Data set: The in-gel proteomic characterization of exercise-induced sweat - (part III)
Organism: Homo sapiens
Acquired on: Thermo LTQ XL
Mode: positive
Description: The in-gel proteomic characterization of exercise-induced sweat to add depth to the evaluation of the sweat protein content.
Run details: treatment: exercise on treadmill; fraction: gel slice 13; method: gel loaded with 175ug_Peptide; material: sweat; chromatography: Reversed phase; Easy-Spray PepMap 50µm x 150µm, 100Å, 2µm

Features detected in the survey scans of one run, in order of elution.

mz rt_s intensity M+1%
498.828 819 1.4e4 -
852.772 819 5.4e3 -
494.849 819 5.3e3 -
568.870 823 5.3e3 -
524.901 823 5.3e3 -
713.792 823 4.0e3 -
354.895 825 7.2e3 -
676.789 829 5.4e3 -
578.844 829 4.8e3 -
625.784 834 9.7e3 -
535.849 834 9.0e3 -
849.738 834 7.9e3 -
824.717 834 6.2e3 -
822.721 834 6.2e3 -
808.744 834 4.5e3 -
1302.645 836 5.7e3 -
985.824 836 3.9e3 -
1179.642 839 8.3e3 -
1014.724 839 5.9e3 -
858.750 839 5.5e3 -
989.761 839 4.9e3 -
907.688 845 6.7e3 -
619.806 845 5.9e3 -
660.876 845 5.8e3 -
1150.696 845 5.6e3 -
360.915 845 4.2e3 -
956.697 845 4.0e3 -
374.903 845 3.7e3 -
566.828 847 1.2e4 -
702.804 847 1.0e4 -
838.779 847 7.9e3 -
891.717 847 6.8e3 -
1244.687 847 6.3e3 -
452.881 847 4.0e3 -
430.853 848 1.3e4 -
362.853 848 8.2e3 -
832.762 848 7.0e3 -
781.764 849 7.9e3 -
500.825 849 5.7e3 -
357.067 851 6.9e3 -
